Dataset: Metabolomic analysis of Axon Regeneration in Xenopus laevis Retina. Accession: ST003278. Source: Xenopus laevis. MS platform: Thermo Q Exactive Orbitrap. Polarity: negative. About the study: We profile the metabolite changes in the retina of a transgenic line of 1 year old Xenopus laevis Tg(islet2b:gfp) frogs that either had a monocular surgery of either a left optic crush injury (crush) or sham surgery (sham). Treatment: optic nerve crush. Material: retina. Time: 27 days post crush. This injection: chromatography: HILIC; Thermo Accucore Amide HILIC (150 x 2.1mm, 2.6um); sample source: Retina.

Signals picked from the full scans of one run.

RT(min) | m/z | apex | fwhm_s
1.28 | 248.9604 | 4.9e4 | 4
1.28 | 123.9010 | 4.0e4 | 5
1.28 | 158.8458 | 3.6e4 | 3
1.28 | 421.2270 | 3.6e4 | 7
1.28 | 146.9376 | 3.6e4 | 4
1.28 | 189.9309 | 3.5e4 | 4
1.28 | 128.9585 | 3.3e4 | 3
1.28 | 164.0040 | 2.7e4 | 6
1.28 | 316.9480 | 2.6e4 | 4
1.28 | 68.9944 | 2.1e4 | 8
1.28 | 178.8148 | 2.1e4 | 4
1.28 | 129.9747 | 2.0e4 | 4
1.28 | 135.9699 | 1.9e4 | 7
1.28 | 166.8324 | 1.9e4 | 7
1.28 | 255.8221 | 1.7e4 | 6
1.28 | 219.0965 | 1.6e4 | 7
1.28 | 176.8166 | 1.6e4 | 7
1.28 | 132.8695 | 1.6e4 | 6
1.28 | 235.9259 | 1.6e4 | 4
1.28 | 258.9159 | 1.5e4 | 4
1.28 | 191.8545 | 1.5e4 | 6
1.28 | 161.8416 | 1.5e4 | 6
1.28 | 186.0013 | 1.5e4 | 4
1.28 | 126.8799 | 1.4e4 | 6
1.28 | 257.8192 | 1.3e4 | 7
1.28 | 230.7661 | 1.3e4 | 4
1.28 | 384.9356 | 1.3e4 | 4
1.28 | 132.8691 | 1.2e4 | 5
1.28 | 231.9314 | 1.1e4 | 4
1.28 | 178.9766 | 1.1e4 | 4
1.28 | 214.8795 | 1.1e4 | 4
1.28 | 196.9465 | 1.1e4 | 7
1.28 | 224.8033 | 1.0e4 | 6
1.28 | 264.9346 | 1.0e4 | 6
1.28 | 188.9325 | 9.8e3 | 7
1.28 | 234.7613 | 9.3e3 | 4
1.28 | 232.7639 | 9.1e3 | 6
1.28 | 332.9222 | 9.0e3 | 7
1.28 | 336.8589 | 8.1e3 | 7
1.28 | 128.8770 | 7.5e3 | 6
1.28 | 326.8300 | 7.2e3 | 6
1.28 | 325.1845 | 6.7e3 | 12
1.28 | 229.7907 | 6.7e3 | 4
1.28 | 257.9191 | 6.0e3 | 7
1.28 | 326.9036 | 5.4e3 | 4
1.28 | 238.9315 | 5.3e3 | 8
1.28 | 452.9231 | 5.2e3 | 6
1.28 | 316.8011 | 5.0e3 | 8
1.28 | 187.1064 | 4.8e3 | 5
1.28 | 207.9181 | 4.8e3 | 8
1.28 | 311.1688 | 4.6e3 | 9
1.28 | 104.9527 | 4.5e3 | 7
1.28 | 325.8332 | 4.4e3 | 12
1.28 | 255.7707 | 4.3e3 | 5
1.28 | 143.8641 | 4.1e3 | 13
1.28 | 318.7983 | 4.1e3 | 21
1.28 | 226.8011 | 4.0e3 | 7
1.28 | 182.8993 | 3.9e3 | 7
1.28 | 253.7726 | 3.7e3 | 12
1.28 | 306.9193 | 3.4e3 | 8
1.28 | 339.2001 | 3.2e3 | 8
1.28 | 257.7680 | 3.2e3 | 6
1.28 | 317.8014 | 2.8e3 | 13
1.28 | 265.7502 | 2.3e3 | 9
1.30 | 105.9592 | 1.2e4 | 8
1.34 | 170.8703 | 4.8e4 | 6
1.34 | 180.9724 | 4.7e4 | 4
1.34 | 158.8459 | 3.3e4 | 4
1.35 | 82.9706 | 4.1e4 | 5
1.41 | 170.8700 | 5.6e4 | 5
1.41 | 305.9633 | 4.7e4 | 5
1.41 | 248.9604 | 4.4e4 | 3
1.41 | 172.8671 | 4.2e4 | 4
1.41 | 123.9009 | 3.9e4 | 7
1.41 | 189.9309 | 3.3e4 | 4
1.41 | 128.9585 | 3.3e4 | 3
1.41 | 159.8685 | 3.3e4 | 4
1.41 | 167.8358 | 3.1e4 | 69
1.41 | 164.0040 | 3.0e4 | 15
1.41 | 107.9926 | 2.7e4 | 14
1.41 | 186.1030 | 2.6e4 | 4
1.41 | 193.8150 | 2.6e4 | 4
1.41 | 146.9376 | 2.6e4 | 3
1.41 | 144.9908 | 2.6e4 | 16
1.41 | 68.9944 | 2.5e4 | 6
1.41 | 182.8960 | 2.1e4 | 4
1.41 | 135.9699 | 2.1e4 | 5
1.41 | 257.8192 | 1.9e4 | 4
1.41 | 129.9747 | 1.9e4 | 3
1.41 | 316.9480 | 1.9e4 | 4
1.41 | 186.0013 | 1.8e4 | 3
1.41 | 166.8324 | 1.8e4 | 4
1.41 | 102.9556 | 1.8e4 | 4
1.41 | 161.8416 | 1.8e4 | 4
1.41 | 176.8166 | 1.7e4 | 4
1.41 | 255.8221 | 1.6e4 | 4
1.41 | 258.9160 | 1.5e4 | 4
1.41 | 192.9283 | 1.5e4 | 4
1.41 | 179.9021 | 1.5e4 | 4
1.41 | 178.9766 | 1.5e4 | 7
1.41 | 173.0843 | 1.5e4 | 4
1.41 | 98.9056 | 1.3e4 | 10
1.41 | 231.9314 | 1.2e4 | 4
1.41 | 169.8731 | 1.2e4 | 4
1.41 | 126.8799 | 1.2e4 | 4
1.41 | 82.9528 | 1.2e4 | 7
1.41 | 248.8870 | 1.2e4 | 5
1.41 | 384.9357 | 1.1e4 | 4
1.41 | 118.0134 | 9.6e3 | 7
1.41 | 214.8795 | 9.4e3 | 12
1.41 | 172.0832 | 8.6e3 | 8
1.41 | 185.8651 | 8.6e3 | 4
1.41 | 170.9434 | 8.4e3 | 4
1.41 | 326.8300 | 7.9e3 | 4
1.41 | 174.8642 | 7.7e3 | 4
1.41 | 171.8702 | 7.6e3 | 9
1.41 | 104.9527 | 7.4e3 | 10
1.41 | 336.8589 | 7.3e3 | 3
1.41 | 146.9650 | 6.8e3 | 5
1.41 | 215.8680 | 6.6e3 | 19
1.41 | 314.1124 | 6.4e3 | 4
1.41 | 335.8621 | 6.3e3 | 6
1.41 | 100.9038 | 6.3e3 | 10
1.41 | 145.9408 | 6.2e3 | 12
1.41 | 181.8992 | 6.1e3 | 9
1.41 | 159.8778 | 5.7e3 | 13
1.41 | 182.9879 | 5.5e3 | 4
1.41 | 119.9459 | 5.5e3 | 14
1.41 | 159.8443 | 5.5e3 | 14
1.41 | 172.9405 | 5.3e3 | 6
1.41 | 194.9237 | 5.2e3 | 4
1.41 | 107.9846 | 5.1e3 | 7
1.41 | 178.9035 | 4.8e3 | 4
1.41 | 141.8671 | 4.5e3 | 3
1.41 | 110.9326 | 3.9e3 | 4
1.41 | 240.8552 | 3.8e3 | 7
1.41 | 263.1151 | 3.6e3 | 4
1.41 | 196.8522 | 3.4e3 | 20
1.41 | 94.9238 | 3.1e3 | 6
1.41 | 236.0805 | 2.9e3 | 24
1.41 | 328.8285 | 2.8e3 | 8
1.41 | 245.9472 | 2.7e3 | 13
1.42 | 105.9592 | 1.8e4 | 6
1.42 | 168.9885 | 1.8e4 | 48
1.42 | 232.7636 | 8.6e3 | 4
1.42 | 225.8970 | 5.6e3 | 10
1.42 | 226.8012 | 4.3e3 | 9
1.42 | 260.1405 | 4.2e3 | 15
1.42 | 250.8840 | 4.0e3 | 10
1.42 | 315.8043 | 3.4e3 | 16
1.48 | 177.8647 | 2.9e4 | 24
1.48 | 144.9908 | 2.5e4 | 14
1.48 | 194.9880 | 1.8e4 | 27
1.48 | 132.8635 | 7.6e3 | 16
1.48 | 179.8632 | 7.2e3 | 45
1.48 | 169.8343 | 5.6e3 | 23
1.48 | 194.8551 | 4.8e3 | 95
1.48 | 105.0181 | 2.9e3 | 10
1.48 | 87.7098 | 2.6e3 | 30
1.49 | 142.8956 | 3.7e4 | 8
1.49 | 235.9259 | 1.9e4 | 5
1.49 | 112.9824 | 8.9e3 | 8
1.49 | 217.8651 | 4.8e3 | 9
1.49 | 139.8960 | 4.2e3 | 14
1.49 | 296.9815 | 2.4e3 | 9
1.51 | 137.0081 | 5.1e4 | 4
1.51 | 123.9009 | 4.9e4 | 4
1.51 | 158.8458 | 4.8e4 | 5
1.51 | 248.9604 | 4.5e4 | 5
1.51 | 159.8685 | 3.9e4 | 5
1.51 | 128.9585 | 3.3e4 | 5
1.51 | 193.8150 | 3.2e4 | 14
1.51 | 186.1030 | 3.0e4 | 3
1.51 | 189.9309 | 2.9e4 | 4
1.51 | 146.9376 | 2.8e4 | 5
1.51 | 68.9944 | 2.6e4 | 5
1.51 | 129.9747 | 2.2e4 | 6
1.51 | 186.0013 | 2.1e4 | 3
1.51 | 257.8192 | 2.0e4 | 5
1.51 | 384.9356 | 1.4e4 | 4
1.51 | 196.9464 | 1.2e4 | 7
1.51 | 230.7660 | 1.1e4 | 5
1.51 | 264.9345 | 1.1e4 | 10
1.51 | 188.9325 | 9.6e3 | 6
1.51 | 172.0826 | 9.5e3 | 8
1.51 | 326.8300 | 8.4e3 | 6
1.51 | 238.8580 | 8.2e3 | 4
1.51 | 128.8769 | 8.1e3 | 6
1.51 | 218.8168 | 7.7e3 | 10
1.51 | 197.8892 | 7.7e3 | 5
1.51 | 259.8163 | 7.6e3 | 5
1.51 | 234.7612 | 7.5e3 | 5
1.51 | 238.9315 | 6.8e3 | 9
1.51 | 165.8357 | 5.3e3 | 5
1.51 | 308.7696 | 5.0e3 | 22
1.51 | 156.9956 | 5.0e3 | 5
1.51 | 141.8671 | 4.7e3 | 10
1.51 | 520.9103 | 4.7e3 | 12
1.51 | 119.9458 | 4.5e3 | 5
1.51 | 168.8746 | 4.2e3 | 6
1.51 | 182.8993 | 3.9e3 | 9
1.51 | 203.8439 | 3.9e3 | 20
1.51 | 135.9118 | 3.9e3 | 9
1.51 | 161.8749 | 3.9e3 | 7
1.51 | 115.0025 | 3.8e3 | 13
1.51 | 116.9274 | 2.9e3 | 12
1.51 | 145.9487 | 2.8e3 | 8
1.51 | 161.8490 | 2.8e3 | 22
1.51 | 789.3880 | 2.7e3 | 17
1.51 | 260.9164 | 2.5e3 | 14
1.51 | 144.9423 | 2.4e3 | 6
1.51 | 190.8579 | 2.4e3 | 14
1.58 | 91.0006 | 7.6e3 | 4
1.60 | 137.0081 | 3.0e4 | 3
1.60 | 142.8956 | 2.6e4 | 4
1.60 | 91.0038 | 1.3e4 | 5
1.60 | 191.8545 | 7.9e3 | 4
1.60 | 189.8918 | 2.9e3 | 14
1.65 | 159.8685 | 2.2e4 | 7
1.65 | 194.9880 | 1.7e4 | 8
1.65 | 173.0842 | 7.5e3 | 4
1.67 | 68.9944 | 1.7e4 | 7
1.67 | 162.8653 | 2.8e3 | 27
1.70 | 123.9009 | 5.0e4 | 18
1.70 | 142.8956 | 3.2e4 | 13
1.70 | 159.8685 | 2.8e4 | 4
1.70 | 164.0040 | 2.7e4 | 10
1.70 | 128.9585 | 1.9e4 | 4
1.70 | 178.8797 | 1.7e4 | 13
1.70 | 178.9765 | 1.7e4 | 18
1.70 | 138.0045 | 1.7e4 | 17
1.70 | 129.9747 | 1.2e4 | 4
1.70 | 172.0910 | 6.6e3 | 3
1.70 | 146.9650 | 4.3e3 | 6
1.70 | 183.8476 | 3.1e3 | 23
1.70 | 436.0713 | 2.5e3 | 6
1.70 | 161.8490 | 2.5e3 | 12
1.72 | 180.9724 | 3.3e4 | 7
1.72 | 137.0081 | 3.2e4 | 6
1.72 | 158.8458 | 3.0e4 | 10
1.72 | 186.1030 | 2.8e4 | 4
1.72 | 68.9944 | 2.3e4 | 5
1.72 | 190.9998 | 2.0e4 | 17
1.72 | 135.9699 | 2.0e4 | 13
1.72 | 105.9592 | 1.8e4 | 29
1.72 | 257.8192 | 1.8e4 | 6
1.72 | 255.8221 | 1.6e4 | 6
1.72 | 102.9556 | 1.6e4 | 8
1.72 | 196.8108 | 1.1e4 | 12
1.72 | 185.8650 | 7.6e3 | 7
1.72 | 172.0834 | 7.6e3 | 5
1.72 | 384.9356 | 7.0e3 | 7
1.72 | 92.9268 | 4.7e3 | 16
1.72 | 238.9315 | 4.1e3 | 5
1.72 | 178.9036 | 3.3e3 | 7
1.72 | 236.0805 | 3.0e3 | 13
1.72 | 94.9238 | 2.7e3 | 17
1.72 | 199.8863 | 2.5e3 | 26
1.76 | 144.9908 | 2.4e4 | 9
1.76 | 224.8033 | 1.2e4 | 10
1.76 | 126.8799 | 8.3e3 | 14
1.76 | 214.8795 | 6.9e3 | 10
1.76 | 136.8647 | 3.3e3 | 14
1.76 | 247.8901 | 3.1e3 | 26
1.77 | 167.8358 | 2.8e4 | 26
1.77 | 107.9926 | 2.5e4 | 14
1.77 | 90.9792 | 3.4e3 | 12
1.77 | 91.0255 | 3.0e3 | 10
1.77 | 88.0027 | 2.9e3 | 12
1.81 | 177.8647 | 2.6e4 | 34
1.81 | 259.0011 | 9.4e3 | 31
1.83 | 139.0009 | 4.9e4 | 6
1.83 | 180.9724 | 4.2e4 | 5
1.83 | 248.9605 | 3.0e4 | 6
1.83 | 137.0081 | 2.3e4 | 3
1.83 | 164.0040 | 2.3e4 | 15
1.83 | 146.9377 | 2.3e4 | 4
1.83 | 316.9481 | 1.5e4 | 6
1.83 | 138.0045 | 1.3e4 | 12
1.83 | 332.9222 | 6.5e3 | 6
1.83 | 181.8992 | 4.8e3 | 20
1.83 | 228.7983 | 2.9e3 | 13
1.83 | 520.9103 | 2.9e3 | 13
1.83 | 144.9423 | 2.4e3 | 10
1.83 | 992.5501 | 2.4e3 | 12
1.84 | 68.9944 | 2.0e4 | 9
1.84 | 189.8917 | 2.5e3 | 4
1.86 | 107.9926 | 2.2e4 | 10
1.86 | 789.4128 | 2.4e3 | 12
1.88 | 118.0134 | 1.0e4 | 6
1.88 | 104.9527 | 4.5e3 | 19
1.93 | 92.0058 | 3.5e4 | 4
1.93 | 135.9700 | 1.8e4 | 8
1.93 | 158.8699 | 1.5e4 | 28
1.93 | 224.8033 | 8.9e3 | 6
1.93 | 132.8638 | 7.6e3 | 7
1.93 | 288.0875 | 2.4e3 | 8
1.95 | 162.9815 | 5.2e4 | 5
1.95 | 187.8604 | 1.7e4 | 5
1.95 | 181.8601 | 6.5e3 | 25
1.95 | 789.3922 | 2.7e3 | 18
1.96 | 144.9908 | 2.5e4 | 7
1.96 | 167.8359 | 2.3e4 | 87
1.96 | 172.0831 | 6.3e3 | 8
1.98 | 193.8149 | 2.1e4 | 4
1.98 | 160.8669 | 8.7e3 | 55
1.98 | 226.8013 | 7.5e3 | 12
1.98 | 141.8942 | 2.7e3 | 14
1.98 | 313.7363 | 2.5e3 | 26
1.98 | 235.8247 | 2.4e3 | 19
1.98 | 174.0876 | 2.4e3 | 15
2.00 | 138.0045 | 1.2e4 | 4
2.02 | 197.8127 | 2.4e3 | 9
2.05 | 158.8458 | 4.2e4 | 7
2.05 | 82.9528 | 3.4e4 | 5
2.05 | 138.0046 | 1.6e4 | 5
2.05 | 102.9556 | 1.4e4 | 4
2.05 | 191.8544 | 1.2e4 | 7
2.05 | 185.8651 | 1.0e4 | 5
2.05 | 172.0833 | 1.0e4 | 21
2.05 | 230.7661 | 9.1e3 | 6
2.05 | 210.8836 | 7.3e3 | 13
2.05 | 238.8580 | 7.2e3 | 8
2.05 | 181.8992 | 5.7e3 | 5
2.05 | 182.8993 | 5.2e3 | 8
2.05 | 156.8727 | 4.3e3 | 7
2.05 | 240.8552 | 4.3e3 | 9
2.05 | 253.7727 | 3.6e3 | 8
2.05 | 452.9233 | 3.6e3 | 15
2.05 | 88.0027 | 3.4e3 | 5
2.05 | 236.7585 | 3.0e3 | 8
2.05 | 408.1793 | 3.0e3 | 6
2.05 | 326.9035 | 3.0e3 | 25
2.05 | 279.0558 | 2.7e3 | 5
2.05 | 275.8799 | 2.7e3 | 19
2.05 | 306.9194 | 2.7e3 | 10
2.05 | 116.9274 | 2.4e3 | 8
2.05 | 89.0231 | 2.4e3 | 4
2.05 | 267.9530 | 2.3e3 | 28
2.07 | 159.8685 | 4.4e4 | 7
2.07 | 142.8956 | 4.4e4 | 13
2.07 | 180.9724 | 4.3e4 | 4
2.07 | 172.8671 | 4.2e4 | 5
2.07 | 186.1030 | 4.0e4 | 9
2.07 | 125.8991 | 3.7e4 | 10
2.07 | 189.9310 | 3.6e4 | 5
2.07 | 244.8067 | 3.6e4 | 15
2.07 | 193.8150 | 3.4e4 | 6
2.07 | 246.8050 | 3.4e4 | 13
2.07 | 312.7314 | 3.4e4 | 6
2.07 | 164.0039 | 3.2e4 | 17
2.07 | 146.9377 | 3.2e4 | 7
2.07 | 186.0013 | 2.9e4 | 5
2.07 | 135.9700 | 2.8e4 | 7
2.07 | 178.8797 | 2.8e4 | 14
2.07 | 125.8980 | 2.6e4 | 13
2.07 | 314.7290 | 2.6e4 | 6
2.07 | 68.9944 | 2.6e4 | 10
2.07 | 178.8148 | 2.5e4 | 6
2.07 | 128.9585 | 2.5e4 | 4
2.07 | 182.8960 | 2.2e4 | 5
2.07 | 144.9908 | 2.2e4 | 4
2.07 | 248.9604 | 2.2e4 | 4
2.07 | 166.8324 | 2.0e4 | 8
2.07 | 309.9584 | 1.9e4 | 8
2.07 | 144.8939 | 1.9e4 | 17
2.07 | 310.7334 | 1.9e4 | 6
2.07 | 176.8166 | 1.6e4 | 12
2.07 | 129.9748 | 1.5e4 | 6
2.07 | 118.0134 | 1.5e4 | 5
2.07 | 179.9021 | 1.5e4 | 5
2.07 | 144.8927 | 1.4e4 | 13
2.07 | 126.8799 | 1.3e4 | 6
2.07 | 127.8962 | 1.3e4 | 12
2.07 | 158.8700 | 1.2e4 | 6
2.07 | 316.9480 | 1.2e4 | 5
2.07 | 248.8024 | 1.2e4 | 10
2.07 | 188.9325 | 1.2e4 | 8
2.07 | 231.9315 | 1.1e4 | 6
2.07 | 98.9056 | 1.1e4 | 27
2.07 | 258.9160 | 1.1e4 | 5
2.07 | 316.7267 | 1.0e4 | 6
2.07 | 336.8590 | 9.8e3 | 6
2.07 | 229.7907 | 9.1e3 | 12
2.07 | 196.9464 | 8.6e3 | 8
2.07 | 214.8795 | 8.4e3 | 13
2.07 | 326.8301 | 8.2e3 | 7
2.07 | 146.8909 | 7.3e3 | 10
2.07 | 225.8970 | 7.2e3 | 6
2.07 | 100.9038 | 7.1e3 | 45
2.07 | 316.8012 | 6.8e3 | 7
2.07 | 234.7613 | 6.3e3 | 8
2.07 | 212.8343 | 6.3e3 | 7
2.07 | 107.9846 | 6.0e3 | 7
2.07 | 174.8642 | 6.0e3 | 8
2.07 | 104.9527 | 5.8e3 | 6
2.07 | 233.8273 | 5.5e3 | 14
2.07 | 325.8332 | 5.4e3 | 7
2.07 | 178.9036 | 5.4e3 | 8
2.07 | 207.9182 | 5.3e3 | 7
